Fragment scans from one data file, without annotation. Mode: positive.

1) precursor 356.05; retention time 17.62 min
strong (>30%): 129.92 146.98 310.17 337.06 338.02 339.18 347.08
medium (5-30%): 128.92 148.08 173.96 175.00 180.95 209.10 210.06 211.99 225.93 226.94 240.09 241.10 242.05 265.06 266.07 267.08 285.09 293.29 294.93 296.39 309.21 311.11 312.07 312.99 319.35 323.39 326.16 328.25 345.98

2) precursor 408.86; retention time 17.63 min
strong (>30%): 220.97 249.04 250.11 266.12 362.27 390.10
medium (5-30%): 132.10 220.14 222.10 248.05 271.71 276.91 294.07 334.17 364.31 365.15 372.05 376.25 378.28 391.11 392.06 393.26 395.21 398.69 399.24 399.75
weak (<5%): 165.98 227.05 240.07 293.17 318.06 318.97 349.06 377.21 379.24 400.26

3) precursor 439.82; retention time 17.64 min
strong (>30%): 211.03 229.05 244.05 324.13 326.16
medium (5-30%): 183.17 212.05 213.08 230.04 293.03 308.08 311.09 325.12 327.13 342.21 420.28 421.28 422.24
weak (<5%): 194.97 227.06 258.98 277.14 309.11 322.04 355.16 365.05 379.06 381.15 393.14 394.14 395.20 423.11 429.19 429.73 430.25 430.97

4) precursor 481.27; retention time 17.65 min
strong (>30%): 462.18 463.17
medium (5-30%): 301.03 334.17 350.04 351.10 352.17 365.10 366.21 368.22 380.10 381.23 418.16 421.04 436.32 437.24 444.23 445.25 450.12 450.93 464.21 465.13 466.19 467.11 471.25 471.76 472.33
weak (<5%): 318.93 333.10 335.20 348.16 361.10 367.21 408.30 422.93 469.10

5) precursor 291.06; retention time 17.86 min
strong (>30%): 199.95
medium (5-30%): 200.55 272.07 273.05 281.02
weak (<5%): 160.98 174.99 175.91 190.97 201.06 219.16 220.13 228.15 230.06 231.03 234.11 242.21 244.24 245.07 246.19 247.20 254.17 262.07 262.94 274.16 275.04 281.65 282.16

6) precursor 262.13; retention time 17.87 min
strong (>30%): 131.95 135.92 233.02 243.05 244.03
medium (5-30%): 86.03 129.04 129.94 146.99 148.00 155.04 200.15 203.11 215.10 216.00 216.98 218.98 234.01 245.00 252.32 253.10
weak (<5%): 115.97 132.92 148.94 171.09 198.14 198.99 200.91 202.00 205.17 218.10 225.09 226.08 231.04 232.08 235.11

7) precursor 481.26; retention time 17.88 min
strong (>30%): 365.10 462.16 463.15 464.13 471.49
medium (5-30%): 300.92 318.25 334.23 348.10 349.14 350.10 351.15 352.07 353.15 363.04 366.19 367.18 381.21 382.18 390.98 406.77 419.21 420.18 421.07 423.43 436.07 437.12 438.15 446.18 451.32 452.18 453.18 465.18 466.06 466.99 472.50

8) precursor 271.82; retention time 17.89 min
strong (>30%): 224.90 253.06 254.10
medium (5-30%): 111.89 158.03 165.97 210.99 211.99 213.06 226.98 228.12 229.10 237.02 255.08 261.95
weak (<5%): 138.93 140.01 155.90 181.04 182.92 185.04 193.98 195.06 199.86 201.10 207.03 208.92 226.04 230.12 235.98 243.07 244.26 252.52 257.12 262.61 263.17

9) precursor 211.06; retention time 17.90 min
strong (>30%): 166.02 183.16 184.12 193.93
medium (5-30%): 140.95 151.18 152.00 182.19 194.95
weak (<5%): 97.99 107.13 165.10

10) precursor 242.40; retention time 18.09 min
strong (>30%): 225.04 226.08
medium (5-30%): 128.96 195.97 197.02 212.02 223.01 224.06
weak (<5%): 83.91 85.93 111.82 127.93 130.05 151.03 152.00 152.91 180.14 181.11 181.96 183.09 194.99 198.04 199.19 205.98 207.10 209.06 210.98 213.03 214.09 215.14 232.05 232.95 233.93 234.56

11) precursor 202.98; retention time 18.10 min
strong (>30%): 112.86 142.94 184.95
medium (5-30%): 73.99 85.87 115.03 118.12 122.87 129.97 131.95 144.06 156.12 156.98 157.98 174.84 183.07 183.98 186.07 189.02 191.37 194.41
weak (<5%): 83.85 85.34 87.95 97.99 125.22 126.21 134.06 141.92 145.31 146.97 158.98 173.13 173.82 182.16 192.89

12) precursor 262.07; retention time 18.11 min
strong (>30%): 131.94 135.92 233.02 243.02 244.12
medium (5-30%): 85.84 128.96 146.92 147.88 155.07 199.99 200.96 214.96 216.02 216.99 225.01 234.04 245.01 251.95 252.79
weak (<5%): 80.82 116.00 117.99 119.99 129.99 137.00 173.08 197.15 198.16 201.99 218.05 218.99 226.00 231.10 232.14 246.20

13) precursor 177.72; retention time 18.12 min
strong (>30%): 148.90 158.88 159.85
medium (5-30%): 94.95 107.02 118.00 120.94 131.01 131.98 132.91 134.01 134.96 135.99 146.55 149.99 153.50 161.04 167.46 167.97 168.62
weak (<5%): 59.87 80.99 81.91 103.92 108.96 120.14 121.96 128.96 148.05 154.04 155.25 157.13 162.14 162.90 163.40 164.95

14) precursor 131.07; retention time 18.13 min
strong (>30%): 100.85 103.86 112.87
medium (5-30%): 59.96 70.05 112.05 117.12
weak (<5%): 71.82 123.00

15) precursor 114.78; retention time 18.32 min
strong (>30%): 69.83 85.82 96.79
medium (5-30%): 86.80 95.90
weak (<5%): 67.86 68.89 71.82 83.97 85.05 97.84 103.97

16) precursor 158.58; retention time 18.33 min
strong (>30%): 111.91 112.88
medium (5-30%): 69.84 98.81 113.84 114.92 116.93 140.93
weak (<5%): 55.82 83.81 96.88 99.85 102.00 115.92 129.91 131.88 139.93 142.03 146.00

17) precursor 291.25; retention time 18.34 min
strong (>30%): 199.93
medium (5-30%): 200.51 272.05 273.06 280.94
weak (<5%): 159.02 161.05 175.00 190.95 201.06 219.07 228.17 229.88 230.84 234.12 242.11 244.08 245.10 246.10 247.09 254.01 255.07 274.12 281.63

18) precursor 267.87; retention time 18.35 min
strong (>30%): 135.94 203.01 249.06
medium (5-30%): 210.97 220.99 250.08 251.02 258.27
weak (<5%): 122.02 130.01 151.95 154.90 168.89 172.06 176.97 200.09 204.05 206.97 222.14 223.05 224.06 237.09 239.07 240.03 243.83 244.95 257.59

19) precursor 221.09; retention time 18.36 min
strong (>30%): 178.03 193.10 204.08
medium (5-30%): 80.78 95.86 110.01 120.12 122.15 136.05 136.95 137.76 139.27 151.10 161.08 166.24 176.05 179.08 190.99 192.08 193.96 202.18 202.77 205.08 206.18 209.96
weak (<5%): 83.73 93.73 111.09 123.05 124.18 147.05 150.27 179.91

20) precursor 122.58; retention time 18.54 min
strong (>30%): 94.82 113.27
medium (5-30%): 80.91 104.33 105.02 110.74 113.89 122.38
weak (<5%): 54.88 69.87 72.83 81.89 84.71 90.37 93.97 96.84 99.21 99.90 101.90 105.93 111.87

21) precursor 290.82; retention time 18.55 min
strong (>30%): 199.90 281.15
medium (5-30%): 200.49 272.02 273.08
weak (<5%): 122.02 159.04 161.09 175.03 190.94 201.02 219.18 220.25 227.98 230.07 231.04 234.15 242.12 244.09 245.16 246.16 247.10 254.07 260.00 262.08 274.13 280.62

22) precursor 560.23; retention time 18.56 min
strong (>30%): 217.12 245.18 392.16 541.31 542.24 543.25
medium (5-30%): 201.07 243.18 244.07 316.19 319.16 330.24 361.31 396.99 413.19 428.16 430.16 432.12 443.24 445.08 446.07 461.06 472.07 499.12 501.51 514.11 515.15 516.20 523.29 529.28 540.69 544.33 549.71 550.33 551.08 551.75

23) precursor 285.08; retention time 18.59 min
strong (>30%): 275.65 276.40 277.31
medium (5-30%): 129.95 150.23 187.14 204.06 228.63 248.59 250.50 263.08 264.56 267.01 268.37 270.63 271.58
weak (<5%): 116.00 174.14 221.36 231.27 246.82 263.73

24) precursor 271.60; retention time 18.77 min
strong (>30%): 253.07 254.07
medium (5-30%): 112.00 157.96 166.09 211.05 212.03 225.00 227.03 228.07 229.05 255.11 261.81
weak (<5%): 139.06 140.05 152.08 155.91 166.96 171.07 181.16 182.10 182.95 185.01 191.01 192.96 193.94 207.05 210.13 213.01 224.48 226.11 230.09 237.10 241.16 243.12 262.69

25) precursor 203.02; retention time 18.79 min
strong (>30%): 112.83 142.92 184.88 185.98
medium (5-30%): 73.86 85.77 97.73 115.79 129.87 131.97 156.96 158.03 159.09 159.89 172.24 172.96 173.83 175.05 179.85 183.95
weak (<5%): 87.90 99.98 101.58 110.08 113.90 123.70 138.97 143.92 147.28 161.02 163.00 175.88 178.99 181.75 191.94 193.00

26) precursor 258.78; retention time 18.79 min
strong (>30%): 221.98 240.02 241.02
medium (5-30%): 103.94 128.91 143.95 211.98 213.02 214.02 223.04 242.02
weak (<5%): 84.00 111.97 129.93 137.94 139.99 141.04 169.15 185.03 189.00 195.16 198.04 198.99 199.83 210.09 215.11 217.11 228.10 230.00 231.05 234.93 248.61 249.19 249.76

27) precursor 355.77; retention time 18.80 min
strong (>30%): 129.90 147.01 337.04 338.01
medium (5-30%): 129.00 148.01 173.97 175.03 181.06 208.13 209.04 226.03 240.06 242.19 256.18 258.30 264.74 267.12 284.43 284.96 290.14 292.03 293.30 295.25 307.22 309.20 310.14 311.06 312.17 319.26 325.06 326.21 326.98 328.08 339.19 346.70

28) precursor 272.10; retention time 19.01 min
strong (>30%): 253.09 254.08
medium (5-30%): 111.90 158.00 166.01 211.05 212.06 213.03 224.99 227.10 228.13 229.06 237.02 243.10 255.02 262.10 262.88
weak (<5%): 139.05 140.02 142.02 155.97 158.94 175.12 181.11 183.05 184.99 194.07 195.02 201.05 207.11 210.01 215.02 226.06 235.06 236.09 256.09

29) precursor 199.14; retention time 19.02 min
strong (>30%): 180.00 180.98
medium (5-30%): 104.98 109.01 124.84 137.87 151.95 152.93 154.00 154.95 156.00 162.90 169.04 170.00 171.01 181.96
weak (<5%): 69.95 71.99 83.95 85.93 109.86 111.03 114.03 129.07 137.03 138.91 142.07 142.98 163.92 168.02 172.00 175.76 183.04 189.22 190.03 191.00

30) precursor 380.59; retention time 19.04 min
strong (>30%): 290.03 361.09 362.08 363.08
medium (5-30%): 156.01 165.96 195.11 231.01 232.08 232.99 249.01 251.10 252.37 253.20 260.93 263.22 264.10 265.85 267.01 283.07 290.77 320.05 321.04 331.22 333.77 335.08 336.15 337.32 344.12 351.04 351.92 364.05 365.84 370.30 371.11 371.70

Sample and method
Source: Streptomyces coelicolor
Mass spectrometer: LTQ FT
Preparation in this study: nanoDESI-MS directly from colonies on agar; polar and non-polar extraction solvents; LTQ FT instrument.
Material: colony on agar
Treatment: untreated control
Method: nanoDESI-MS polar
Study: Streptomyces coelicolor vs. bacterial signaling molecules
